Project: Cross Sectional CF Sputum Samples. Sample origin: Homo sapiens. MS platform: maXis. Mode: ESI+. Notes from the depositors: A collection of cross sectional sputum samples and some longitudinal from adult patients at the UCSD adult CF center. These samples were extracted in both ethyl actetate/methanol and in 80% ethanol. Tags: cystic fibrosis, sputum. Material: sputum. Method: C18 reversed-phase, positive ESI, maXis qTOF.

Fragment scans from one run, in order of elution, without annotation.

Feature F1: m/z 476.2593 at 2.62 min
# MZ  I
87.0558  145
95.0607  122
106.0665  139
108.1216  122
110.0736  143
112.0861  141
116.0868  143
136.0751  124
145.8710  135
151.0908  143
155.0925  137
180.1049  143
185.1012  187
195.1294  141
212.1345  130
229.1483  130
237.9580  124
243.1571  196
267.1195  122
271.1512  328
272.1594  253
275.1255  215
306.1714  141
341.1875  307
342.1818  307
346.1862  255
355.2180  156
364.6956  135
419.2421  141
450.0929  154
453.2276  156
453.7779  181
455.2467  149
458.7545  145
467.7380  143
476.2589  1000

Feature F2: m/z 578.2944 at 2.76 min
# MZ  I
110.0713  245
127.0866  954
128.0897  202
141.0731  115
155.0820  1000
156.0840  241
186.0867  121
224.1196  132
225.1048  135
226.1182  175
269.1623  129
319.1690  116
327.1881  134
357.1909  112
364.1373  120
369.2037  113
380.1921  182
380.1999  180
380.2161  161
380.7089  123
390.2101  165
390.7201  126
400.6955  129
438.7413  140
463.2025  216
468.2195  124
477.2677  196
487.2605  342
487.7683  169
488.2560  179
511.7730  127
515.5981  135
527.2685  152
528.6022  113
528.9297  134
558.9905  118

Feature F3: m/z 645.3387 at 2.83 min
# MZ  I
85.0311  137
127.0868  1000
155.0807  680
156.0857  238
158.0874  149
166.8228  176
185.0903  249
194.0949  146
226.1190  355
231.1295  146
244.1288  814
245.1311  140
252.1317  259
253.1335  259
267.1064  309
284.1743  153
286.0904  149
402.7279  153
409.2406  158
437.7415  142
439.2151  183
442.7132  142
444.4172  151
485.3087  158
498.7662  158
501.1887  158
513.6505  140
524.7888  174
534.2605  144
553.7675  211
566.1625  140
575.7717  213
623.3508  149
624.3004  149
624.3629  208
640.6278  169

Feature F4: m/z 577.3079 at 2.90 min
# MZ  I
84.0842  171
98.0668  143
110.0726  134
127.0856  571
129.1014  201
155.0804  1000
195.1084  230
198.1303  190
203.1024  134
220.1534  132
226.1281  134
243.1126  188
244.1353  171
269.7835  141
283.1737  182
309.1734  149
341.1674  138
349.1860  175
354.6822  225
366.2459  126
380.1935  138
380.2286  182
403.2145  203
451.7471  210
452.2460  188
455.6937  138
458.7286  126
463.2585  139
477.2527  149
500.2690  318
500.7036  126
500.7740  160
525.9232  130
545.8342  151
556.7512  152
577.3059  344

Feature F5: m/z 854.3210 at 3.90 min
# MZ  I
83.0376  95
115.0887  103
184.8227  96
217.0791  155
229.1531  1000
230.1551  150
257.0757  88
259.1260  75
274.0917  80
316.1684  82
328.2271  83
329.2232  75
341.1051  110
342.0934  82
355.1729  83
376.8019  105
429.2697  78
454.1844  77
502.2352  112
510.2861  87
584.1592  77
611.2317  83
632.3430  95
638.7074  80
643.2722  103
657.2680  90
696.2250  88
720.3328  108
763.2738  88
787.1279  120
796.3291  96
803.3116  168
808.0031  146
851.8197  150
852.3149  83
854.3119  185

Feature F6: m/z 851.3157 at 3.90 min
# MZ  I
151.1983  123
229.1539  1000
230.1534  241
241.1392  151
252.1402  109
255.1319  109
266.1085  118
328.2293  118
330.2159  151
368.1545  125
385.2375  120
427.1878  139
510.2457  104
511.7017  176
568.1509  144
571.8481  100
572.2903  125
573.2275  137
584.7743  107
585.2283  127
634.3591  139
664.3199  100
667.2538  120
672.3265  125
698.2511  137
699.2390  111
723.7567  104
754.3536  162
786.2581  113
791.3555  144
794.2325  148
798.3105  141
802.8333  120
807.9988  220
808.9726  139
848.4389  116

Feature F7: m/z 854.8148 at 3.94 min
# MZ  I
86.0957  101
199.8869  90
201.0916  74
201.1169  63
205.0745  99
217.0820  68
226.1100  96
229.1150  100
229.1532  1000
230.1564  131
231.1566  88
292.1033  61
344.1517  73
350.2076  69
572.2853  69
573.2961  69
617.5685  72
688.1862  94
688.6816  84
729.2271  62
729.3934  68
737.1719  76
738.7325  62
741.2598  61
760.8096  70
770.3416  69
782.9225  63
802.8629  89
803.3077  86
803.8195  77
808.9949  76
843.3849  80
851.8372  139
852.2947  243
852.3395  119
854.8058  107

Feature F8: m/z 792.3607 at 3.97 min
# MZ  I
84.0478  147
86.1143  137
98.0590  114
116.0739  122
136.0773  189
196.0524  108
217.0939  106
229.1555  1000
230.1122  137
230.1621  173
238.1144  102
244.1212  130
246.1130  112
263.1414  104
286.1007  114
305.1497  108
323.1697  118
345.1483  124
345.1742  124
442.1573  120
442.1866  100
556.8736  112
583.2242  189
583.2540  127
586.3168  130
628.0266  141
658.3491  131
663.3572  106
672.3679  102
679.3965  127
698.2520  131
699.2792  191
712.3416  114
715.2680  118
751.3920  100
754.0753  131

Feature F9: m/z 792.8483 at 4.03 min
# MZ  I
86.0976  45
167.1054  41
197.1282  36
206.0351  38
210.7816  35
227.0587  44
229.1542  1000
229.7595  36
230.1553  163
231.1562  44
263.1092  38
274.8816  36
297.1500  46
331.6842  37
349.1261  43
360.0902  48
362.1111  42
400.2505  45
409.1684  35
427.1756  48
455.1809  77
456.1963  49
457.1804  38
460.1720  71
464.2591  46
542.2180  40
559.2383  70
566.2164  37
585.0197  40
679.9302  38
699.2519  143
704.2313  41
752.3131  39
770.3234  56
773.3489  53
787.3732  60

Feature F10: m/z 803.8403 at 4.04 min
# MZ  I
156.0843  81
187.1134  84
228.8866  98
229.1558  1000
229.1913  69
230.1595  162
245.0745  135
248.0879  74
255.8183  65
279.1319  109
284.9083  74
310.1741  80
355.1543  63
368.4216  63
373.9519  95
455.1692  144
455.2019  73
473.1937  85
495.2713  138
495.3311  99
495.7629  134
542.9172  73
553.2159  67
559.2386  88
559.3297  70
584.2170  70
599.3140  66
613.2786  65
661.6737  77
664.4174  98
673.2187  74
674.2455  88
687.3107  78
722.3137  96
798.3185  123
800.2972  69

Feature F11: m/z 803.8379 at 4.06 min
# MZ  I
99.9181  123
152.0623  116
211.0933  141
213.0067  123
229.1181  183
229.1539  1000
230.1555  200
259.1163  116
263.1381  129
279.1395  302
314.8160  106
363.1254  150
371.1546  104
427.1754  102
457.2269  125
459.1673  102
472.2059  104
496.2256  135
503.2468  104
504.7642  102
531.7930  108
541.2090  150
559.2119  102
560.2183  106
572.2188  106
576.7308  123
579.9817  102
604.2828  110
612.2399  104
649.7164  125
680.7543  112
693.8088  125
694.9507  135
717.8644  121
773.1912  127
798.3239  127

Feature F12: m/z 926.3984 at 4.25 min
# MZ  I
86.0995  74
160.1351  202
249.1222  80
259.2082  106
267.1552  122
346.0463  73
367.1559  93
370.2094  87
426.1942  71
443.2916  90
444.2834  81
494.1511  99
530.3222  116
531.3350  93
531.3853  108
535.4669  87
555.2188  90
598.2582  77
613.3576  87
615.3330  87
616.9169  100
642.8337  81
670.2636  87
682.3062  80
739.8409  96
756.1236  84
776.2623  76
789.3604  100
825.2126  73
847.8364  74
916.7247  84
917.6699  73
921.5401  110
922.0076  1000
923.0119  477
924.0137  299

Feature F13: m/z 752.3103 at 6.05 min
# MZ  I
83.0395  154
115.0504  89
136.0729  94
142.1189  125
145.0990  107
177.1824  83
202.1277  101
206.8922  99
249.1695  94
267.1197  83
270.1661  78
277.1508  123
337.1336  78
345.0009  94
364.2595  78
385.2770  90
387.2930  85
426.8885  83
437.1950  1000
438.1944  213
439.1970  157
448.1596  90
480.8921  78
503.0068  83
513.9080  89
566.2863  78
574.9667  81
588.9937  83
591.0313  78
611.5819  98
625.0516  78
642.1390  109
656.1022  101
657.3401  80
718.2756  125
750.1508  80

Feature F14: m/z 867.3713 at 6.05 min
# MZ  I
98.0946  92
144.1213  96
191.0277  83
207.7939  123
209.1946  116
233.0528  118
243.1099  83
286.1749  89
291.1159  89
295.1422  90
298.1379  89
362.9593  85
377.1690  99
396.7231  103
453.1691  1000
454.1732  362
454.2387  101
455.1701  244
456.1740  90
486.9881  103
490.2970  85
512.2285  114
568.9574  101
571.7632  109
583.3337  94
595.0638  99
595.8303  87
597.3792  110
634.9608  87
689.6638  89
693.3229  87
707.8872  92
744.2334  96
774.1268  85
801.0491  110
829.9762  141

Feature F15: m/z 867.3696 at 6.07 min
# MZ  I
84.0879  83
86.0995  74
140.0622  51
154.1655  72
227.0707  69
235.1163  56
259.1677  61
269.1605  50
270.9768  55
294.1796  66
302.0047  74
305.0976  59
401.8828  60
405.0532  61
406.9999  53
419.2218  53
419.8529  51
437.1941  173
439.1987  61
453.1657  1000
453.2488  73
454.1703  328
454.2735  66
455.1649  97
456.1751  69
462.1927  52
490.2965  56
492.8220  55
526.2883  53
540.9689  51
550.9879  64
569.1940  60
578.8719  62
591.7946  56
707.0195  51
815.6300  48

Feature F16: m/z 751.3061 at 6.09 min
# MZ  I
86.0957  91
126.1369  111
136.0796  79
141.1039  89
171.1147  102
184.0748  263
184.1422  117
186.0787  106
210.9778  86
261.1650  97
266.2817  79
275.1286  89
281.1291  79
287.2718  79
316.1471  81
321.2324  79
326.1284  81
337.1047  89
339.1509  143
382.8105  97
387.2846  96
387.7581  99
390.1143  116
437.0264  129
437.1909  1000
437.2716  79
438.1956  505
518.3330  107
520.2719  97
560.7454  86
563.8895  112
603.2327  86
604.3073  114
605.0356  91
613.8690  97
684.9619  97

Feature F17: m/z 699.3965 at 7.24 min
# MZ  I
95.0839  117
119.0828  138
129.8588  138
135.0081  175
135.1187  135
137.1367  115
138.1302  159
153.1255  110
172.0651  145
177.0789  154
184.0725  530
194.1613  126
197.1509  222
244.8638  133
286.9888  154
315.1046  266
315.1617  166
337.2769  112
338.2838  131
343.0941  117
355.1503  122
364.2551  208
365.2726  112
407.2751  302
408.2736  222
409.2887  122
410.9675  164
487.2505  152
504.1970  117
553.3333  110
554.3317  297
556.0619  107
558.0371  112
619.7737  124
639.2698  115
699.3926  1000

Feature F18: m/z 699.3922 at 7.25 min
# MZ  I
101.0722  112
111.0453  102
132.9856  117
136.1185  142
137.0811  102
138.1351  112
162.0486  96
184.0744  401
210.0464  130
244.8392  140
258.1290  108
276.1520  112
315.1049  378
329.1621  129
337.2729  338
338.2732  121
339.1549  102
357.1893  123
364.1986  125
364.2859  95
366.2044  106
368.8721  130
382.0334  100
407.2794  234
418.2009  113
420.7537  98
465.2321  187
503.2519  225
504.2511  163
504.8853  140
505.1667  95
539.2458  110
553.3298  234
575.4908  113
641.4890  121
699.3911  1000

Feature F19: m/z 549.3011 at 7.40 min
# MZ  I
105.0000  137
119.0830  122
123.1211  106
133.0887  111
176.0675  100
177.1215  106
185.0769  109
209.1198  151
215.0951  133
218.1966  124
222.8994  120
226.9360  113
231.0964  120
233.1068  333
234.1094  126
247.2031  102
248.2101  120
263.1770  98
272.9931  106
291.2412  100
292.2402  122
336.9218  137
341.3065  98
351.1310  240
354.3008  117
379.0629  86
379.1716  1000
379.2177  98
380.1700  160
381.1635  135
389.3808  102
460.9073  91
487.2686  95
493.8288  89
529.3850  100
547.3530  124

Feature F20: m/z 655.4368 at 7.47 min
# MZ  I
88.0453  81
132.9855  81
138.0556  68
140.0693  71
140.9742  78
184.0776  113
195.1322  104
195.8270  96
213.0214  70
213.1056  95
216.0437  73
216.9182  64
225.0920  68
254.9574  68
268.0626  87
271.0325  95
303.8697  79
337.1029  576
337.1955  101
338.1181  107
339.1545  75
339.2144  1000
340.2160  380
340.2540  61
341.2362  89
352.2458  79
353.1754  73
356.0841  79
375.2536  67
391.2148  70
409.2449  95
420.0281  73
447.2045  70
465.2320  65
520.5308  87
620.2594  67

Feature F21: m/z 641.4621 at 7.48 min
# MZ  I
133.0910  80
150.9784  88
171.0186  75
176.0611  96
177.1162  72
197.0446  89
211.0444  85
229.2085  88
239.8754  97
251.1659  86
289.2836  86
295.0907  88
323.2238  75
325.2330  233
325.3000  102
337.1111  70
337.2320  94
338.9682  102
339.2142  1000
340.2174  397
343.2196  80
355.2780  78
365.1343  70
365.2159  107
375.2332  96
386.1005  97
390.0400  72
395.1644  83
413.2560  80
472.9646  72
486.0845  77
487.2949  77
521.1432  72
568.1749  99
609.4988  83
638.3109  83

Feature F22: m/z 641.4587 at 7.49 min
# MZ  I
133.0853  101
134.9989  88
156.9323  94
172.0835  144
220.9152  94
225.0114  101
228.8985  125
281.1125  136
282.0132  103
292.9330  96
299.1029  109
302.9834  118
303.0800  127
320.2606  109
325.1915  125
325.2313  190
326.2363  105
326.9692  114
337.0967  129
337.1734  125
337.2337  105
338.1060  129
339.2124  1000
340.2165  208
341.1271  92
341.2153  98
343.2231  96
344.2293  114
362.7847  116
371.1509  101
448.9295  94
451.3419  162
488.2781  101
499.9524  103
523.1326  92
538.1890  98

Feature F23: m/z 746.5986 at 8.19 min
# MZ  I
95.0840  67
98.9884  64
104.1102  70
111.1165  59
112.9258  60
120.9646  49
132.9855  46
145.1061  46
184.0733  1000
185.0755  239
206.8892  55
216.0612  48
291.0071  53
300.0526  46
315.1407  49
319.2511  46
321.2825  46
341.2998  46
343.2195  46
361.2719  62
362.2814  50
367.2510  53
385.2728  45
403.2739  48
475.2109  51
492.3366  46
504.3448  59
577.5192  84
578.5180  46
592.3025  50
596.0190  45
603.5328  257
604.5289  75
605.5493  68
608.3067  47
746.6028  116

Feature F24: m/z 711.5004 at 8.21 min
# MZ  I
65.9966  62
98.0078  50
135.0035  38
146.9820  57
175.0296  55
184.0732  136
185.0768  174
186.0786  53
225.8799  43
232.0915  61
265.2739  47
281.1458  47
322.0310  56
330.6928  39
337.2682  51
346.9602  39
365.2575  40
366.2079  43
367.2458  1000
368.1849  43
368.2462  290
369.2459  41
369.2708  73
370.1481  49
373.2717  51
383.1879  39
400.0952  48
448.9126  54
480.1550  42
511.2789  41
515.4767  44
518.9035  40
641.7050  45
646.6646  43
666.4852  64
697.5262  39

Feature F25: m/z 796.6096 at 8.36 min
# MZ  I
97.0968  60
120.9689  69
145.9910  73
146.9859  120
184.0730  1000
185.0752  70
195.0036  182
216.9181  80
257.2223  62
289.2801  69
315.0030  68
336.9288  57
342.3030  71
343.0353  70
353.2680  121
354.2668  91
384.0990  75
431.2196  57
441.2464  77
463.2148  62
521.2745  60
543.4775  63
549.8078  59
590.5570  57
605.5590  85
612.5401  64
622.4591  59
653.5529  81
654.5493  63
666.4918  92
667.5105  66
725.5680  152
726.5728  98
727.5723  77
735.5294  65
794.6093  163

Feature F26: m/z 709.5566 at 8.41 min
# MZ  I
63.0618  34
86.0951  65
104.1050  32
124.9980  78
127.0023  31
135.0080  34
148.9359  33
174.1548  33
183.9317  32
184.0727  1000
185.0759  212
186.0766  32
186.1843  45
187.0786  39
199.1707  34
233.0311  42
313.3361  34
337.1008  79
353.2657  241
354.2620  90
379.2790  210
380.2836  90
566.5659  31
707.5467  35

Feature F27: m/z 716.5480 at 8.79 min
# MZ  I
86.1013  97
95.0859  72
137.1299  81
138.9774  91
149.1448  76
153.1257  68
182.0872  92
184.0425  59
184.0736  1000
185.0823  207
193.0192  82
239.1124  64
294.2853  76
312.2537  74
313.2626  62
337.2663  136
338.2841  73
339.2772  68
351.3211  66
378.2621  62
420.2522  82
439.1695  62
463.3516  62
499.2505  74
505.3766  63
541.4869  68
542.4983  71
543.4963  78
544.3262  69
547.0939  59
575.5106  155
576.4808  63
577.5126  334
578.5189  93
666.4948  66
716.5446  124

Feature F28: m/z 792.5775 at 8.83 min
# MZ  I
99.0773  45
131.0759  56
164.0970  55
184.0727  642
185.0770  49
186.0776  61
265.2512  46
267.2696  50
281.8495  62
308.8833  47
351.9433  49
352.2813  70
387.0968  47
456.5385  49
462.7694  49
508.2892  50
527.9172  54
599.4927  45
603.5448  59
604.5399  151
605.5468  1000
606.5495  506
607.5471  183
608.5672  74
653.5557  56
654.9865  45
667.4825  47
703.4924  47
725.5453  120
727.5614  58
747.5710  46
788.6163  174
789.6206  145
790.5735  56
790.6292  92
792.5844  113

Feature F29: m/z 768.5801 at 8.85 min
# MZ  I
85.1045  45
86.0958  45
98.9864  42
103.0783  43
120.9733  41
127.1100  40
146.9823  73
147.0016  47
163.8985  41
175.1454  37
184.0735  1000
195.0040  128
201.1763  41
205.0576  37
216.9250  41
240.0940  38
260.9597  43
264.2692  51
388.3027  45
394.2954  54
395.2745  80
396.2739  45
455.3037  37
458.1501  40
504.1260  42
577.5218  109
579.5280  41
599.4829  44
664.8889  39
667.5211  39
709.2783  39
709.6172  38
712.2278  39
712.5261  66
728.5405  41
765.5958  39

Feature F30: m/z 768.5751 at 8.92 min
# MZ  I
83.0847  31
146.9813  44
184.0733  602
185.0780  55
195.0017  52
204.0892  40
280.1501  32
341.3033  46
395.2759  1000
396.2762  313
397.2821  62
563.5351  32
565.5052  36
586.5134  37
629.5464  41
709.5175  117
710.5134  86

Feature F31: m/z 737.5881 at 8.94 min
# MZ  I
98.9863  55
107.9231  59
109.0661  58
119.0894  64
121.0979  69
126.0029  72
164.0104  129
184.0730  1000
185.0769  98
186.0785  58
188.0771  54
226.9596  68
293.2765  54
300.2349  53
311.2951  57
313.2729  52
338.1119  60
361.2721  130
364.2791  69
364.9991  60
365.3047  387
366.3043  90
395.2769  395
395.3379  63
396.2743  92
408.3803  56
432.8060  65
440.2782  76
481.3927  67
549.4813  54
598.4864  64
666.4615  75
666.4810  56
683.4720  59
733.7108  55
737.5873  65

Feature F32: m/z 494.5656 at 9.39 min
# MZ  I
113.0526  107
139.0993  94
161.0808  98
163.0014  107
178.0141  92
184.8854  139
200.9536  81
210.9953  130
215.9998  61
242.2457  121
242.2797  72
243.9224  78
244.9916  116
245.1098  112
265.1316  114
270.3216  103
273.7029  123
279.2293  107
282.2870  90
284.2644  74
293.2053  121
296.1570  81
301.1210  109
307.1009  101
320.8764  90
334.1288  61
338.9681  65
339.0450  90
340.1550  72
353.3023  69
374.3095  80
383.1725  67
405.8538  56
475.1849  58
492.5365  99
494.5615  1000

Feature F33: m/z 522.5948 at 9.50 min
# MZ  I
105.0087  73
135.0013  70
162.9964  56
163.0598  97
172.1044  66
176.0648  73
180.9035  50
184.0723  68
190.9342  49
197.1423  72
218.9166  59
238.0255  42
238.2556  68
249.9105  64
250.2971  55
265.1673  44
270.3221  65
271.3174  70
282.2705  49
323.2846  59
338.9902  48
339.2977  63
363.1864  59
369.1318  75
381.3403  56
387.2459  57
445.3610  59
468.7245  43
484.3243  59
501.6566  44
504.3717  59
507.1838  63
509.3932  43
518.3924  60
520.5737  131
522.5963  1000

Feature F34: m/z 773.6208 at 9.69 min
# MZ  I
55.9484  40
75.0724  37
95.0893  39
111.1417  34
117.0785  72
120.9684  55
125.0015  70
125.1321  41
145.9959  33
155.1743  35
164.0069  132
168.0628  33
176.9907  36
183.9617  34
184.0739  1000
185.0766  142
186.0768  33
195.0038  40
215.1273  41
299.1272  34
301.1695  37
335.4093  41
341.3000  40
385.2719  33
387.2913  83
388.2951  49
400.2389  34
445.4366  33
463.2205  35
476.0653  34
612.5373  54
633.5097  62
731.4924  62
770.5101  37
770.5795  42
771.5061  36

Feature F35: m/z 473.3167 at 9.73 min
# MZ  I
127.0202  65
135.1813  72
147.1195  86
148.0105  59
156.0294  84
162.9022  65
171.0132  99
173.0311  65
174.0997  88
185.8888  81
230.1059  62
241.1451  61
249.0677  536
250.0713  113
282.7076  72
288.2225  58
299.1060  74
305.1302  1000
305.1700  59
306.1332  194
306.1814  64
307.0969  55
307.1422  68
324.1496  78
339.1763  62
361.1913  912
361.6682  55
361.7703  65
362.1965  200
363.2010  122
364.2017  64
398.1727  79
417.2487  375
418.2618  61
470.2140  65
471.3264  64

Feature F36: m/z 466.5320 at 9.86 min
# MZ  I
135.1168  162
137.1369  113
140.0693  101
154.9663  126
176.0569  97
184.8882  113
207.2382  83
226.8760  70
239.1524  90
242.2797  104
247.2651  72
254.2818  117
283.2532  95
298.0725  99
329.2414  77
341.3146  101
347.1826  104
358.9105  117
364.1606  122
371.9021  151
384.3564  90
399.2729  104
406.1983  106
432.3393  90
461.3640  63
463.2617  52
463.5356  70
463.6598  97
464.6962  59
466.5322  1000

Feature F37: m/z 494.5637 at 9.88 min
# MZ  I
133.9523  68
135.0012  82
139.0688  70
150.0686  55
151.0882  76
153.0666  60
158.9584  57
176.0621  69
208.0717  62
210.0837  74
210.1183  49
212.2647  78
222.9734  65
228.0001  61
239.9183  52
240.2602  81
240.8430  49
242.2869  81
242.8522  61
267.9941  60
270.3211  91
279.1163  49
283.1627  61
283.3233  74
291.1087  56
298.3127  90
321.1114  81
337.1223  64
352.2232  60
357.2327  59
431.3187  66
461.3510  52
486.7550  72
492.3541  61
492.5416  120
494.5611  1000

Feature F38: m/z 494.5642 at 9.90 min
# MZ  I
58.0630  51
138.9071  89
154.0939  50
155.0900  72
159.0411  83
176.0712  48
184.0721  90
184.8927  108
184.8978  96
196.1108  59
202.9083  78
208.9874  71
242.2796  53
251.0555  72
253.0438  56
256.0663  78
256.2668  78
260.9307  69
263.8545  51
268.0755  63
268.2968  78
274.9244  50
291.2682  81
310.8361  68
349.3415  56
364.1681  63
366.1586  101
388.3574  60
437.2178  86
440.2949  50
449.4014  57
474.0675  90
492.2924  72
492.4512  90
492.5424  229
494.5641  1000

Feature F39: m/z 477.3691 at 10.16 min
# MZ  I
91.0892  373
111.0935  444
135.0053  296
149.0235  387
167.1055  289
168.0370  437
171.1357  310
172.1175  500
175.1639  401
205.1032  303
212.2330  401
226.2537  387
228.2352  704
229.2296  465
236.7729  324
242.2551  317
242.2767  458
256.2664  1000
256.3019  310
277.2466  366
284.2914  296
295.0703  331
298.3438  394
307.1149  359
309.2052  338
344.7055  352
348.1056  479
351.1908  373
382.4065  296
394.6747  324
409.0319  345
454.7569  338
459.6706  303
461.3001  514
474.3102  359
475.3369  394

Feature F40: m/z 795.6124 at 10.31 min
# MZ  I
120.9606  104
124.9991  124
146.9322  111
146.9865  116
162.9943  113
164.0110  96
166.1770  118
170.9931  100
184.0748  1000
195.0024  105
206.9041  126
217.0770  98
222.8851  122
223.7496  120
242.9245  120
246.0857  104
342.1314  91
343.0475  91
388.8643  92
429.0814  92
448.0302  107
459.2553  96
534.8801  92
563.1414  107
568.9492  92
603.5217  94
605.5579  142
606.5469  107
607.5638  142
608.5568  98
726.4357  111
733.4929  165
738.5516  96
755.5232  104
793.4965  92
795.6213  161
